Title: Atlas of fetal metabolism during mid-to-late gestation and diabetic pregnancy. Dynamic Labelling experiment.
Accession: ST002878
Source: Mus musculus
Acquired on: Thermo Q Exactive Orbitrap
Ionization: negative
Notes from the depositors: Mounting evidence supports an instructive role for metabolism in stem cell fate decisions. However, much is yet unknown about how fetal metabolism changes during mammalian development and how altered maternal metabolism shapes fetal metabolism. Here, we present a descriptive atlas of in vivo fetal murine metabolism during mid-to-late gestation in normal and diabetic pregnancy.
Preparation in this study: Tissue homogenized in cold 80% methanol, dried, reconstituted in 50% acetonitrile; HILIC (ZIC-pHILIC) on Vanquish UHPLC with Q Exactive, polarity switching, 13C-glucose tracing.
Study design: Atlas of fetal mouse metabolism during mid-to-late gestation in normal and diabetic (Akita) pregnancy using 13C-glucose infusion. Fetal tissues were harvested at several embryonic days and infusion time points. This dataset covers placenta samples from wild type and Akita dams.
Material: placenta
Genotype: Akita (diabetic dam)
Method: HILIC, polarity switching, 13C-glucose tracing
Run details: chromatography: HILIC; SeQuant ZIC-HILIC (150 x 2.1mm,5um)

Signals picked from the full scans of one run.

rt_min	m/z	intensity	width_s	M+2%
13.59	301.0493	1.6e5	24	-
13.59	156.0763	1.1e5	24	-
13.59	369.1962	1.1e5	17	-
13.59	341.0414	7.6e4	24	-
13.59	407.0131	6.8e4	24	-
13.59	174.1002	4.7e4	24	-
13.59	391.1783	4.0e4	17	-
13.59	279.0674	3.3e4	24	-
13.59	317.0231	3.2e4	24	-
13.59	362.1464	3.2e4	20	-
13.59	385.0312	2.8e4	24	-
13.59	384.1906	2.8e4	20	-
13.59	211.0589	2.6e4	24	-
13.59	413.1602	2.5e4	17	-
13.59	284.0705	2.3e4	20	-
13.59	315.0438	2.2e4	20	-
13.59	337.0257	2.1e4	20	-
13.59	384.1282	1.9e4	20	-
13.59	221.1534	1.6e4	725	-
13.59	251.0516	1.5e4	17	-
13.59	422.9870	1.5e4	20	-
13.59	251.0930	1.4e4	17	-
13.59	424.1208	1.2e4	14	-
13.59	485.0239	1.1e4	14	-
13.59	284.0229	1.1e4	14	-
13.59	157.0603	8.1e3	97	-
13.64	155.9453	8.4e4	416	-
13.64	156.9426	5.1e4	412	-
13.64	357.0154	2.0e4	20	-
13.64	257.0855	1.3e4	17	-
13.64	110.0708	1.1e4	613	-
13.64	72.9682	7.8e3	54	-
13.64	105.9344	7.6e3	17	-
13.64	223.1326	6.8e3	37	-
13.64	248.0788	6.7e3	30	-
13.70	386.1805	1.2e4	138	-
13.70	172.9910	9.8e3	148	-
13.70	260.1281	9.6e3	346	-
13.70	172.9275	6.8e3	67	-
13.75	166.9558	1.9e4	425	-
13.75	381.2014	1.6e4	245	-
13.75	222.9256	1.2e4	44	-
13.75	262.1437	9.4e3	37	-
13.75	226.1073	8.7e3	111	-
13.75	115.0497	8.2e3	134	-
13.81	235.1200	4.4e4	427	-
13.81	145.0504	3.3e4	91	-
13.81	237.9309	3.1e4	148	-
13.81	209.0892	2.5e4	47	-
13.81	131.0348	1.9e4	13	-
13.81	294.1778	1.6e4	813	-
13.81	210.0794	1.2e4	34	-
13.81	240.8885	9.5e3	104	-
13.81	272.9208	8.7e3	37	-
13.81	348.8809	8.3e3	40	-
13.81	182.9298	8.2e3	138	-
13.81	292.1906	8.1e3	54	-
13.81	253.0851	7.0e3	27	-
13.81	244.8736	6.5e3	20	-
13.81	238.8996	6.3e3	27	-
13.86	144.9738	4.8e4	57	-
13.86	166.0602	2.3e4	101	-
13.86	282.9099	1.6e4	184	-
13.86	426.8575	1.4e4	181	-
13.86	262.9183	1.2e4	230	-
13.86	293.8976	1.1e4	145	-
13.86	253.9049	9.9e3	128	-
13.86	211.1073	8.1e3	20	-
13.92	400.8663	5.0e4	111	-
13.92	440.8585	1.8e4	74	-
13.92	166.0455	1.7e4	121	-
13.92	229.9340	1.2e4	150	-
13.92	220.9172	9.4e3	84	-
13.92	95.9841	8.6e3	30	-
13.92	140.9847	8.0e3	54	-
13.92	149.0592	7.2e3	37	-
13.98	347.9861	7.8e3	57	-
13.98	359.8689	7.5e3	20	-
13.98	110.0425	7.2e3	30	-
14.03	258.9022	1.6e4	168	-
14.03	359.8901	9.8e3	188	-
14.03	299.9120	6.5e3	20	-
14.09	122.0342	2.9e4	27	-
14.09	246.0561	1.2e4	60	-
14.09	293.8897	9.3e3	47	-
14.09	322.8836	8.2e3	27	-
14.14	304.8996	1.9e4	144	-
14.14	483.9450	1.8e4	237	-
14.14	109.9404	1.1e4	51	-
14.14	370.8703	1.0e4	74	-
14.14	184.9365	9.2e3	27	-
14.20	286.8892	9.3e3	44	-
14.20	71.0123	8.1e3	47	-
14.20	417.1781	7.6e3	30	-
14.20	296.9065	7.0e3	30	-
14.20	361.0026	6.9e3	23	-
14.26	523.9369	9.5e3	60	-
14.26	169.1219	7.3e3	81	-
14.31	246.8968	1.2e4	47	-
14.31	183.1011	9.3e3	160	-
14.37	244.1652	3.3e4	24	-
14.37	141.0542	8.1e3	47	-
14.37	98.9504	6.9e3	71	-
14.42	358.8789	1.8e4	432	-
14.42	201.0867	1.1e4	20	-
14.42	290.8870	9.5e3	20	-
14.42	326.8501	9.0e3	134	-
14.42	180.9246	8.2e3	43	-
14.48	249.0932	2.6e4	20	-
14.48	134.8931	2.0e4	64	-
14.48	210.9302	1.6e4	60	-
14.48	136.9348	1.1e4	386	-
14.48	128.0701	8.2e3	20	-
14.48	119.0334	8.1e3	20	-
14.54	209.1005	6.7e4	24	-
14.54	208.9332	4.0e4	60	-
14.54	192.0738	2.7e4	24	-
14.54	170.0919	2.6e4	20	-
14.54	315.0647	2.3e4	24	-
14.54	286.9108	2.1e4	57	-
14.54	355.0572	1.4e4	17	-
14.54	421.0288	9.8e3	13	-
14.54	260.8786	8.2e3	111	-
14.59	288.9078	9.7e3	40	-
14.65	216.9204	8.4e3	67	-
14.65	178.0528	6.9e3	40	-
14.70	156.1014	8.6e3	77	-
14.76	259.9196	1.1e4	380	-
14.82	258.9199	5.7e4	664	-
14.82	194.9384	4.0e4	462	-
14.82	262.1438	9.5e3	80	-
14.87	166.0602	2.4e4	61	-
14.87	458.8059	8.8e3	87	-
14.87	351.8581	8.3e3	80	-
14.93	326.1863	2.1e4	819	-
14.93	460.8442	1.7e4	260	-
14.93	242.8717	9.8e3	94	-
14.93	274.9240	9.7e3	107	-
14.93	356.8649	8.0e3	24	-
14.93	183.0657	7.4e3	34	-
14.93	172.9487	6.9e3	27	-
14.93	299.2578	6.3e3	24	-
14.99	298.9122	4.2e4	459	-
14.99	257.9235	1.6e4	690	-
14.99	321.8938	1.1e4	184	-
14.99	176.9277	1.1e4	406	-
14.99	215.0914	6.6e3	37	-
15.04	380.8607	1.9e4	247	-
15.04	236.8692	9.2e3	50	-
15.04	144.0650	6.8e3	20	-
15.04	120.0439	6.6e3	40	-
15.10	198.9528	4.9e4	780	-
15.10	250.0355	9.6e3	339	-
15.10	160.8911	7.9e3	97	-
15.15	140.9847	8.0e3	47	-
15.15	335.8997	7.9e3	74	-
15.15	461.1580	7.3e3	24	-
15.15	169.1218	6.6e3	24	-
15.21	339.1982	2.7e4	815	-
15.21	221.0806	9.2e3	155	-
15.21	432.8968	8.6e3	64	-
15.21	386.8458	7.5e3	34	-
15.21	271.2269	6.5e3	50	-
15.27	398.8710	1.1e4	204	-
15.27	184.9364	1.0e4	308	-
15.27	124.9898	8.4e3	87	-
15.27	293.8897	6.7e3	43	-
15.32	536.7820	9.9e3	243	-
15.32	281.9015	8.9e3	124	-
15.32	239.8701	8.7e3	67	-
15.32	200.1723	8.7e3	107	-
15.32	153.0905	7.9e3	78	-
15.38	327.9837	1.2e4	194	-
15.38	492.8327	7.8e3	23	-
15.38	98.9505	6.4e3	23	-
15.44	456.8260	8.2e3	40	-
15.49	157.0603	8.6e3	50	-
15.49	203.0919	7.7e3	43	-
15.55	169.1219	7.9e3	40	-
15.60	542.7894	1.4e4	343	-
15.60	540.7978	9.0e3	27	-
15.66	498.8293	8.6e3	104	-
15.66	155.0446	8.3e3	60	-
15.66	227.1639	7.3e3	67	-
15.71	354.9201	7.8e3	26	-
15.76	385.8591	1.3e4	322	-
15.76	264.1594	7.6e3	117	-
15.76	213.1482	6.3e3	26	-
15.82	206.9099	7.1e3	43	-
15.88	127.0133	7.4e3	36	-
15.88	378.8556	7.0e3	30	-
15.98	482.8227	1.6e4	210	-
15.98	398.8389	9.6e3	87	-
15.98	558.7651	7.8e3	17	-
15.98	334.8843	7.4e3	30	-
16.04	498.7984	1.6e4	378	-
16.04	144.1095	1.4e4	817	-
16.04	442.8307	1.3e4	309	-
16.04	166.0470	1.1e4	106	-
16.04	310.8842	8.8e3	93	-
16.04	358.8468	8.5e3	122	-
16.04	220.8859	8.1e3	63	-
16.04	126.0293	7.9e3	20	-
16.10	125.0592	8.0e3	130	-
16.10	116.0782	7.1e3	90	-
16.15	166.0602	2.4e4	56	-
16.15	437.8249	1.6e4	391	-
16.15	136.0388	9.5e3	170	-
16.15	340.8668	9.4e3	73	-
16.15	262.1437	8.0e3	73	-
16.21	172.9910	8.9e3	136	-
16.21	184.0607	6.8e3	33	-
16.26	197.9564	1.5e4	710	-
16.26	134.8930	1.5e4	69	-
16.26	386.8458	1.2e4	50	-
16.26	343.8691	9.8e3	103	-
16.26	87.0549	7.6e3	50	-
16.32	520.8069	2.1e4	365	-
16.32	305.2142	9.8e3	386	-
16.32	264.1594	6.3e3	23	-
16.37	454.8357	1.4e4	492	-
16.37	246.0560	8.9e3	36	-
16.43	156.1014	8.4e3	30	-
16.43	281.1495	8.1e3	97	-
16.43	478.8061	7.9e3	43	-
16.43	71.0123	7.0e3	40	-
16.48	174.0658	9.2e3	50	-
16.48	271.2268	7.7e3	40	-
16.54	476.8170	3.1e4	368	-
16.54	286.9107	1.7e4	76	-
16.54	378.8558	1.0e4	86	-
16.54	458.8055	9.3e3	70	-
16.54	288.9078	8.8e3	43	-
16.54	129.9987	6.7e3	36	-
16.59	208.9332	3.9e4	76	-
16.59	290.8871	1.0e4	117	-
16.65	210.9301	1.7e4	76	-
16.65	193.0715	9.1e3	73	-
16.65	386.1803	7.7e3	99	-
16.76	327.9837	8.5e3	53	-
16.76	558.7648	7.2e3	26	-
16.81	183.1012	9.5e3	53	-
16.81	114.9500	8.4e3	16	-
16.81	235.1803	7.6e3	43	-
16.81	109.0279	7.5e3	56	-
16.81	141.0541	7.5e3	50	-
16.81	118.9405	7.4e3	23	-
16.87	414.8432	7.9e4	502	-
16.87	312.1708	2.1e4	630	-
16.87	122.0313	7.4e3	43	-
16.92	418.8578	7.4e3	23	-
16.98	103.0385	1.0e4	405	-
16.98	94.9882	9.5e3	30	-
16.98	274.8912	6.8e3	23	-
17.03	392.8328	2.2e4	479	-
17.03	461.1577	9.8e3	43	-
17.03	343.0618	9.0e3	63	-
17.03	294.9226	8.5e3	30	-
17.09	130.0857	8.9e3	93	-
17.14	518.8160	1.0e4	262	-
17.20	71.0123	8.2e3	36	-
17.20	156.1014	8.0e3	36	-
17.25	277.1832	1.4e4	658	-
17.31	358.8910	8.3e3	93	-
17.36	374.8507	1.4e4	462	-
17.36	569.9348	1.2e4	226	-
17.36	492.7913	1.0e4	242	-
17.36	196.9086	9.2e3	46	-
17.36	215.0914	7.5e3	40	-
17.36	160.9084	7.3e3	17	-
17.42	174.9453	7.8e3	70	-
17.42	158.9070	7.5e3	17	-
17.47	432.8538	1.2e4	340	-
17.47	177.0906	1.0e4	566	-
17.47	192.0216	9.8e3	83	-
17.47	310.8843	9.6e3	56	-
17.47	221.1170	9.4e3	326	-
17.47	438.8233	9.2e3	96	-
17.47	469.9758	8.6e3	155	-
17.53	188.0338	3.1e4	705	-
17.53	430.8168	1.3e4	456	-
17.53	228.0876	8.6e3	46	-
17.59	153.0904	7.5e3	27	-
17.59	240.9485	7.0e3	17	-
17.64	436.8248	5.5e4	516	-
17.64	452.7989	1.5e4	393	-
17.64	377.8403	1.5e4	317	-
17.64	166.0469	1.2e4	33	-
17.64	157.0603	7.7e3	53	-
17.70	336.8663	1.2e5	515	-
17.70	164.0814	8.3e3	23	-
17.70	356.8737	7.7e3	30	-
17.70	116.0783	7.6e3	33	-
17.70	188.0561	7.3e3	20	-
17.75	458.8499	1.1e4	238	-
17.75	221.0805	9.1e3	43	-
17.81	370.8502	1.9e4	459	-
17.81	96.9911	8.5e3	86	-
17.81	281.1494	6.8e3	37	-
17.86	264.1592	6.9e3	30	-
17.92	354.8767	9.1e4	502	-
17.92	260.1280	9.4e3	80	-
17.97	94.9945	1.1e4	46	-
17.97	292.8737	8.9e3	109	-
18.03	125.0592	7.9e3	70	-
18.08	184.0607	9.7e3	89	-
18.08	142.0394	8.5e3	56	-
18.08	242.1026	7.3e3	26	-
18.14	416.8402	9.7e3	70	-
18.19	396.8330	1.0e4	46	-
18.19	120.0439	7.6e3	26	-
18.25	153.0653	2.3e4	36	-
18.25	574.7805	1.1e4	20	-
18.25	234.9559	8.9e3	30	-
18.25	252.9507	7.8e3	30	-
18.30	183.1011	9.4e3	69	-
18.30	295.9097	8.1e3	43	-
18.30	128.0701	7.1e3	30	-
18.36	356.8644	1.1e4	241	-
18.36	195.0498	8.9e3	40	-
18.36	198.9481	8.0e3	16	-
18.41	397.8362	1.3e4	241	-
18.41	358.8909	9.0e3	53	-
18.47	358.8466	9.8e3	83	-
18.47	156.9502	9.3e3	46	-
18.52	172.9911	8.8e3	56	-
18.52	354.8887	7.6e3	33	-
18.58	398.8390	1.2e4	142	-
18.58	300.9155	1.2e4	288	-
18.58	134.8930	1.0e4	72	-
18.58	101.0341	9.3e3	53	-
18.58	567.8380	8.2e3	46	-
18.63	140.9846	8.4e3	39	-
18.63	137.0227	8.3e3	59	-
18.63	153.0904	7.8e3	66	-
18.63	311.9126	7.8e3	33	-
18.63	139.9739	6.6e3	30	-
18.69	259.9194	9.4e3	43	-
18.74	94.9945	1.2e4	49	-
18.74	158.0344	8.8e3	59	-
18.80	94.9823	2.0e4	112	-
18.80	210.9302	1.5e4	86	-
18.80	135.0660	8.6e3	26	-
18.85	208.9331	3.5e4	89	-
18.85	569.9348	1.1e4	66	-
18.85	119.0599	7.8e3	30	-
18.91	118.0074	1.6e5	458	-
18.91	286.9107	1.5e4	82	-
18.91	266.9280	1.4e4	362	-
18.91	386.8460	1.1e4	59	-
18.96	262.1437	9.4e3	116	-
19.02	214.9376	1.0e4	129	-
19.02	570.8089	1.0e4	92	-
19.07	652.7577	1.5e4	392	-
19.07	156.9471	8.3e3	40	-
19.07	354.8889	7.5e3	26	-
19.18	292.8737	9.5e3	85	-
19.18	418.8578	9.1e3	33	-
19.18	269.2111	7.4e3	33	-
19.24	337.8656	2.1e4	475	-
19.29	567.8377	1.1e4	78	-
19.29	185.9630	8.4e3	46	-
19.29	85.0392	8.1e3	23	-
19.29	141.0541	7.6e3	26	-
19.35	199.0055	1.7e4	695	-
19.35	366.8493	1.6e4	375	-
19.35	224.0815	9.6e3	46	-
19.35	183.1011	7.3e3	20	-
19.40	338.8629	1.2e4	455	-
19.40	492.7913	9.9e3	59	-
19.40	96.9911	9.1e3	56	-
19.40	461.1578	8.5e3	33	-
19.46	447.9940	1.8e4	382	-
19.46	496.8340	1.7e4	442	-
19.46	166.0470	1.2e4	128	-
19.46	252.9507	1.1e4	82	-
19.46	234.8708	1.1e4	98	-
19.46	343.0619	1.0e4	98	-
19.46	198.9481	8.4e3	39	-
19.51	644.8150	1.5e4	326	-
19.51	276.9426	1.3e4	352	-
19.51	291.1988	1.1e4	577	-
19.51	310.8841	1.0e4	95	-
19.51	156.1013	9.8e3	59	-
19.57	630.7756	2.3e4	342	-
19.57	436.8676	1.2e4	336	-
19.57	237.8698	1.2e4	168	-
19.57	221.1169	8.4e3	59	-
19.62	316.8811	2.7e4	421	-
19.62	430.8580	2.5e4	236	-
19.62	526.8456	2.4e4	217	-
19.62	662.8256	1.6e4	210	-
19.62	525.9707	1.2e4	342	-
19.62	536.7820	7.6e3	46	-
19.67	191.0182	1.4e5	210	-
19.67	332.8950	4.0e4	445	-
19.67	370.8916	3.2e4	293	-
19.67	354.9017	2.2e4	332	-
19.67	393.8609	1.7e4	459	-
19.67	394.8582	1.3e4	346	-
